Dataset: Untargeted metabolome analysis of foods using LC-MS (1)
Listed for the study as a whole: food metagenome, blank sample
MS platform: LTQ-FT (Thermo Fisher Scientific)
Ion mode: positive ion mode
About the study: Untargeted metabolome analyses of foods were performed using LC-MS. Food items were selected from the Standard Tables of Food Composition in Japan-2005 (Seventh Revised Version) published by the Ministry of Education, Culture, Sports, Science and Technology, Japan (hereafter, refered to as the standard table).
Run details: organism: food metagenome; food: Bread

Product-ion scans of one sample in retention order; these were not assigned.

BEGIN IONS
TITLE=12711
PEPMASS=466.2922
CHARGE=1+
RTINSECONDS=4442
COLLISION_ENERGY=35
184.013 15
448.342 100
END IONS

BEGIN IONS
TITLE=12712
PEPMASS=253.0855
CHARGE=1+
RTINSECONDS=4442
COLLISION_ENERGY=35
128.960 4
150.936 100
152.091 19
178.975 9
197.050 16
198.134 4
225.094 11
226.088 8
235.763 15
238.203 17
239.142 5
END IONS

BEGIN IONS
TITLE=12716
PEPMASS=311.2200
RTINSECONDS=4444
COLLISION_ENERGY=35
177.060 4
275.154 10
293.296 100
END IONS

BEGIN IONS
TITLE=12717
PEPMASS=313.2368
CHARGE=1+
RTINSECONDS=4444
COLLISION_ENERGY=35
227.233 5
228.134 12
260.126 8
278.225 42
296.167 100
297.086 5
END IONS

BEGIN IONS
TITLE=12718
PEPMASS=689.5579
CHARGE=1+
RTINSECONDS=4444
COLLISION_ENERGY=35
302.331 4
383.271 8
432.245 10
529.879 15
535.127 26
545.337 9
547.538 7
550.501 13
605.066 13
610.196 5
611.431 8
613.618 8
619.398 4
625.011 11
628.496 4
631.299 4
651.320 7
657.807 5
672.479 25
673.408 100
END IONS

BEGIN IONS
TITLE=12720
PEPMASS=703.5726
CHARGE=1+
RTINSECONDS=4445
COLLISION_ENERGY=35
587.268 5
626.371 5
685.452 100
686.531 36
694.281 6
END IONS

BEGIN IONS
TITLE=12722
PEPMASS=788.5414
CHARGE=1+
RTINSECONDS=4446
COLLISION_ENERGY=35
603.581 100
END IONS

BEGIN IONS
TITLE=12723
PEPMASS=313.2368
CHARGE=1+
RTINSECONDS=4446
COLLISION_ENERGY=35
228.090 10
260.196 7
278.281 40
296.176 100
END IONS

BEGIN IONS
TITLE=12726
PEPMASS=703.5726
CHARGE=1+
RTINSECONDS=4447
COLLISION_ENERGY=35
374.975 6
508.472 4
562.587 9
585.182 5
607.009 5
627.756 9
641.128 6
658.768 9
686.457 100
687.537 55
END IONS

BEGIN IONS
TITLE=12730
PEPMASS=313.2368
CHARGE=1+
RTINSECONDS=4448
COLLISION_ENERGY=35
226.866 5
228.170 12
278.269 55
296.078 100
297.162 6
END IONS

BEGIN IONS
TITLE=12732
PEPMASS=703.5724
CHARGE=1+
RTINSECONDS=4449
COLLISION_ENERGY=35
364.441 9
365.183 5
442.651 5
626.547 11
685.507 100
END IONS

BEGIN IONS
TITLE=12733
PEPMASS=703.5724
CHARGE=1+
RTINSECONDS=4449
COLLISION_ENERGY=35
236.779 5
346.183 6
361.206 7
367.222 5
435.701 5
442.849 5
508.505 5
564.706 5
571.194 7
606.445 4
627.300 7
641.472 5
686.561 71
687.677 100
END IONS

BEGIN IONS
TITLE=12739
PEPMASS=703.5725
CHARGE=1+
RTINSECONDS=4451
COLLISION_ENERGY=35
371.179 5
403.869 4
423.442 7
521.592 8
549.329 8
564.613 15
628.426 18
632.290 6
649.101 10
651.041 7
656.404 8
665.647 11
686.567 100
687.610 77
END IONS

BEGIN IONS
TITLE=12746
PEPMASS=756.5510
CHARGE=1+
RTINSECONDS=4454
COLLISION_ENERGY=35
429.404 27
433.694 5
500.269 19
501.688 17
518.518 8
540.351 24
565.503 6
568.089 8
579.474 10
589.256 24
615.286 49
615.930 13
626.432 27
641.187 11
671.102 12
672.289 16
688.952 12
719.627 40
738.472 100
739.269 23
END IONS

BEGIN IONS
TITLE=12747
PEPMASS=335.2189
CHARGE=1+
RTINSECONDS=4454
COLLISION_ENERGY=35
105.141 34
106.929 100
119.003 34
121.073 31
135.128 55
137.009 39
144.965 68
147.102 31
159.143 73
161.020 54
163.139 28
173.090 78
174.920 47
204.954 34
217.203 37
243.096 36
247.076 40
275.231 30
277.221 98
310.326 66
316.727 62
317.385 77
END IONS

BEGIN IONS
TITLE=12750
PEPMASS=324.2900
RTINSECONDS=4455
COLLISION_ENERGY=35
212.068 4
268.143 100
307.260 99
END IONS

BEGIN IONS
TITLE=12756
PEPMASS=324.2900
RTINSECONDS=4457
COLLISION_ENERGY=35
212.214 4
268.129 67
307.292 100
END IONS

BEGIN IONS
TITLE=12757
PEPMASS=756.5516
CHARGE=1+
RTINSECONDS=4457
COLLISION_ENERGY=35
244.114 19
285.340 13
304.314 8
370.375 12
420.368 8
427.453 31
461.277 12
480.866 48
494.735 31
526.543 11
573.415 18
576.551 24
637.879 18
650.885 16
652.665 18
653.820 12
695.433 11
710.136 11
714.132 24
720.717 12
738.406 100
740.144 16
END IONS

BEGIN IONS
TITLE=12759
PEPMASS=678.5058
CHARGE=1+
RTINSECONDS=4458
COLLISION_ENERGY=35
280.055 4
349.153 4
352.392 7
365.897 5
367.149 56
368.173 100
408.904 10
484.566 4
490.159 7
539.558 11
556.629 4
618.169 5
624.423 13
630.971 20
662.217 16
662.861 8
663.913 20
END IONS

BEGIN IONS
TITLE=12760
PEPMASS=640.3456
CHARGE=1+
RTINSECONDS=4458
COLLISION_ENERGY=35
188.080 5
220.075 19
250.179 6
268.119 5
286.145 80
304.046 70
337.291 83
417.366 4
544.360 4
556.211 16
604.282 21
621.615 12
622.273 100
END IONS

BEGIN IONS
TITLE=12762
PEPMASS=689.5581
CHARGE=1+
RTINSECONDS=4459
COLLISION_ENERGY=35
321.317 7
353.161 6
395.684 6
463.443 9
659.814 6
671.410 100
672.571 5
END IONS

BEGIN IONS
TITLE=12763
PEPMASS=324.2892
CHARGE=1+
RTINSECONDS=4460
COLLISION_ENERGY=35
268.171 35
307.280 100
END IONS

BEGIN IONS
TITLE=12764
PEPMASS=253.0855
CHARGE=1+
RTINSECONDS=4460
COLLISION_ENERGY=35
129.021 4
150.914 100
152.052 13
197.078 9
225.036 27
235.157 17
238.097 29
239.073 4
END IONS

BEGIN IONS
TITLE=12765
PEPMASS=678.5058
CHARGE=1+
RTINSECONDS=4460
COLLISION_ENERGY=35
349.267 11
367.223 100
450.322 5
468.402 4
493.477 8
495.660 6
496.654 5
551.124 9
557.054 7
577.674 6
596.079 5
596.864 5
603.700 4
619.923 5
640.567 10
660.540 6
661.445 6
END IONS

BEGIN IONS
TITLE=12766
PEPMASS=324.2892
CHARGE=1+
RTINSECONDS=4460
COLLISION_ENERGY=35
158.001 5
212.178 7
213.146 5
264.296 7
268.171 29
269.143 100
306.282 7
307.321 90
END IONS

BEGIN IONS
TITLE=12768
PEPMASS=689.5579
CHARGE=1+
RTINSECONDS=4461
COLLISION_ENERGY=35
486.105 4
542.407 5
671.534 100
672.165 6
677.925 10
END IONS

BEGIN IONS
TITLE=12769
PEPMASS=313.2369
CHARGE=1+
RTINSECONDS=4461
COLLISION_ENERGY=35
226.999 12
277.272 40
295.141 100
END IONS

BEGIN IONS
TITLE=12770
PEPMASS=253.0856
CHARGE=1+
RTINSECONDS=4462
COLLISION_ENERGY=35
102.889 4
128.939 10
141.079 6
151.034 100
151.959 6
169.010 8
179.058 7
197.156 9
211.141 5
217.092 7
225.119 22
235.090 21
237.216 8
238.136 28
251.254 7
END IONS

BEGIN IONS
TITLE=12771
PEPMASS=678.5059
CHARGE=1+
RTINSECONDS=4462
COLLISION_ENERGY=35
225.204 6
279.131 13
324.027 8
366.186 6
367.286 100
422.399 8
439.005 7
450.431 4
468.397 26
469.873 8
496.230 5
547.942 6
579.562 5
626.266 23
643.209 13
645.475 5
660.589 4
661.526 29
663.427 12
END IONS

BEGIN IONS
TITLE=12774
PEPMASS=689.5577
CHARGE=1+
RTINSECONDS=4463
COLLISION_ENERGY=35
543.034 5
600.792 9
612.410 9
671.568 100
END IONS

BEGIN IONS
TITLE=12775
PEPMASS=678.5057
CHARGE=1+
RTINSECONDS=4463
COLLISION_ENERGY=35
264.059 49
275.115 59
308.046 9
365.189 33
368.314 35
410.796 10
450.517 48
452.102 18
496.603 50
537.408 25
552.398 100
555.255 12
600.197 67
631.967 31
660.183 37
END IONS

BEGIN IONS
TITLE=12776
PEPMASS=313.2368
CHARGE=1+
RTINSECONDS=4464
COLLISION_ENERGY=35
227.069 11
277.266 40
295.141 100
END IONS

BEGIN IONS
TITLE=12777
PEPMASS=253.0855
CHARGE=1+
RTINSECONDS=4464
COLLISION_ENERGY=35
122.948 8
128.973 18
151.033 100
151.903 12
170.142 6
197.063 7
209.975 5
225.127 23
226.090 5
235.235 30
236.274 6
238.085 34
239.205 10
251.143 4
END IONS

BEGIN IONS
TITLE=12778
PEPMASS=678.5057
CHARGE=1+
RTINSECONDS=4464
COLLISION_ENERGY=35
283.162 14
299.904 12
326.105 13
367.282 100
368.084 8
407.440 5
422.463 36
423.255 14
450.499 24
451.742 12
468.396 33
469.008 8
478.398 5
538.521 13
559.471 7
581.654 8
618.472 6
621.081 12
661.539 16
END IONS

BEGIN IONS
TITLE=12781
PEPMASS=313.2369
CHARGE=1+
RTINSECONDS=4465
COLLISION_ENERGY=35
227.103 10
277.282 37
295.160 100
END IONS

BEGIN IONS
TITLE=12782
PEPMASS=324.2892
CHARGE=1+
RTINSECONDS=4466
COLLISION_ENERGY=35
269.158 15
307.239 36
308.314 100
END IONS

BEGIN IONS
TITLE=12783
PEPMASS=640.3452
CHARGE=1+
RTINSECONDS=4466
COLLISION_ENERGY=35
220.087 15
286.133 45
304.175 33
337.322 41
556.261 15
585.923 7
604.349 28
617.339 5
622.184 100
END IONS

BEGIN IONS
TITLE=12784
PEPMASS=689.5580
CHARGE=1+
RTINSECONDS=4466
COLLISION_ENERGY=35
271.224 7
325.945 14
353.164 12
356.755 18
368.244 13
379.201 36
405.386 8
409.474 13
426.700 17
435.122 8
460.056 12
485.329 17
511.676 8
529.552 88
550.731 12
551.391 17
552.013 10
561.646 9
668.150 34
672.344 15
673.486 100
674.484 18
END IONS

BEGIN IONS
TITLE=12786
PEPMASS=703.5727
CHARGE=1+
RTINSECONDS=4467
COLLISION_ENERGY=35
626.534 4
685.502 100
686.529 23
END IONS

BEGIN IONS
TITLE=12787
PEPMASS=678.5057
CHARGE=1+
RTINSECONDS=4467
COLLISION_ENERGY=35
292.122 14
324.314 23
327.389 8
347.090 8
368.030 28
391.857 94
392.920 47
394.189 11
422.108 14
449.831 34
468.216 11
478.587 19
493.558 12
516.569 83
537.440 11
554.211 19
590.470 65
631.710 34
642.408 16
659.518 77
660.408 100
661.452 12
END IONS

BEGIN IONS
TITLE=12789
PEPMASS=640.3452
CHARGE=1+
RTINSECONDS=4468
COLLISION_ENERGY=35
220.073 11
268.129 5
286.131 42
304.127 40
337.338 29
544.232 4
556.163 36
586.209 7
604.328 33
622.244 100
END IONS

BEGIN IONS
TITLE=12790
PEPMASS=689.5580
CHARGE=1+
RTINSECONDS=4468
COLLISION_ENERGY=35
293.266 8
307.196 10
367.031 13
435.105 15
525.406 10
529.513 27
536.610 12
542.601 10
555.206 14
562.785 13
568.375 21
608.286 7
633.078 46
654.467 16
659.666 17
667.748 10
669.647 19
672.513 17
673.369 100
674.268 11
678.276 39
682.731 22
END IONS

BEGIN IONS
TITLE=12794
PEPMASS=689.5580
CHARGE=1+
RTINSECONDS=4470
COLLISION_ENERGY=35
303.748 14
409.095 18
457.198 42
487.200 21
529.698 9
550.646 10
632.200 26
637.315 14
643.417 46
656.222 57
672.354 79
673.395 100
674.560 21
END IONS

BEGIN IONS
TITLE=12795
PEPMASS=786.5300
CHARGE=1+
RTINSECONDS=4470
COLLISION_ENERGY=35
311.281 8
409.055 8
601.381 100
602.259 6
768.615 28
END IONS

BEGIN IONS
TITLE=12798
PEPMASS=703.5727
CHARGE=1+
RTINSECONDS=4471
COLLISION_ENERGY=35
520.330 5
523.257 5
626.692 5
685.504 100
686.542 46
END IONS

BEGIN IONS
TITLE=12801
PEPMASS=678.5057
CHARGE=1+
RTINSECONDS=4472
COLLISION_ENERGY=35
324.273 87
333.346 8
349.376 34
351.178 12
368.119 45
382.020 37
395.103 11
479.526 15
497.532 9
509.483 23
565.851 40
593.407 12
606.304 58
618.650 15
631.453 9
635.756 17
644.356 12
646.381 25
662.448 100
END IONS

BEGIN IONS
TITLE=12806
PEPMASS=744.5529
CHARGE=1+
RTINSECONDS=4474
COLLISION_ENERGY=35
603.591 100
END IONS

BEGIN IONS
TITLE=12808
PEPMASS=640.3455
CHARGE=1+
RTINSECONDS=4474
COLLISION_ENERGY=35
220.071 11
221.101 4
268.009 5
286.007 18
287.169 4
304.161 16
337.145 7
338.338 12
556.374 10
557.231 43
587.313 11
604.253 8
605.283 38
622.171 17
623.154 100
END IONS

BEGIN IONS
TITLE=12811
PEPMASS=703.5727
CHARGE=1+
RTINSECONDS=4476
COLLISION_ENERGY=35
520.704 4
522.723 6
543.540 5
686.517 100
687.500 48
END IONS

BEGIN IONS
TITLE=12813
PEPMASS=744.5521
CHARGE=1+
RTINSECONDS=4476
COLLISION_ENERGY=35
603.550 100
END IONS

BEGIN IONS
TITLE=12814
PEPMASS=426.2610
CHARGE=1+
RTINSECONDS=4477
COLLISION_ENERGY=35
285.316 39
408.191 100
END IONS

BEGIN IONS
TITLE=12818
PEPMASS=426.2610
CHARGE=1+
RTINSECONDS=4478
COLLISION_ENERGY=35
285.257 34
408.233 100
END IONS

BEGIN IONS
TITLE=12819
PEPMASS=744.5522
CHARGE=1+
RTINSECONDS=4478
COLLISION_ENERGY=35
603.589 100
END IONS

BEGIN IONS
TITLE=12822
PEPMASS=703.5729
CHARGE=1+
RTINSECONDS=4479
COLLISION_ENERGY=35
364.367 15
626.299 4
685.529 100
END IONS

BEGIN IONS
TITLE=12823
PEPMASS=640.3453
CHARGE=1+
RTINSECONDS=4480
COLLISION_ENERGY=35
220.010 16
267.940 9
286.048 18
287.135 5
304.058 23
305.029 5
338.310 9
556.298 10
557.269 54
587.162 9
605.172 53
622.415 25
623.303 100
END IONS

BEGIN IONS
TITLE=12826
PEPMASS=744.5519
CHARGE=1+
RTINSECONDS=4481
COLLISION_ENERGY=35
319.320 6
355.878 10
604.464 100
680.143 8
END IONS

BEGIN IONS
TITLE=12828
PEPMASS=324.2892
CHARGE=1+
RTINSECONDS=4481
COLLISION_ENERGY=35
268.246 30
307.275 100
END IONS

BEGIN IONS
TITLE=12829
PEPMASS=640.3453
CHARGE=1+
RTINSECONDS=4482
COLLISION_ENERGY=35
220.098 13
268.068 7
269.111 4
286.051 19
287.101 4
304.050 21
305.083 6
337.315 5
338.361 11
556.303 12
557.199 55
587.360 8
604.178 7
605.172 39
622.298 22
623.309 100
END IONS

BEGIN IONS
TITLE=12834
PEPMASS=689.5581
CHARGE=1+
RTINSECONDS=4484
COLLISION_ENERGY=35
397.444 6
671.032 19
671.650 100
680.711 4
END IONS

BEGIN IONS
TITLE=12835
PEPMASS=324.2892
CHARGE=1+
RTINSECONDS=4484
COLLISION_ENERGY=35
268.163 39
307.308 100
END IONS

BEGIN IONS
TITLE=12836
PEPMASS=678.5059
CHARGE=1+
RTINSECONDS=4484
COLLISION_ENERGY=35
238.962 12
324.212 14
350.391 17
354.302 15
367.159 85
385.378 23
423.434 19
450.356 100
451.432 19
468.338 28
479.017 53
479.765 22
496.481 40
517.314 15
559.501 25
561.725 26
612.277 12
618.406 20
635.537 11
660.492 14
661.387 71
670.460 29
END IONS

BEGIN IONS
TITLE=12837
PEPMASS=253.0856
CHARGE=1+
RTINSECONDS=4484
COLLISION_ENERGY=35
128.863 7
151.035 100
152.030 14
166.993 5
185.176 6
196.976 10
225.152 22
235.089 29
238.185 14
END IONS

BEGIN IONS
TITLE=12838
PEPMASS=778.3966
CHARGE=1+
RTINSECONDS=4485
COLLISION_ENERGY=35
392.306 5
448.838 6
514.448 5
532.356 100
562.393 15
598.207 6
616.176 9
719.828 9
724.099 4
732.396 11
742.202 36
750.322 10
760.016 66
760.661 35
END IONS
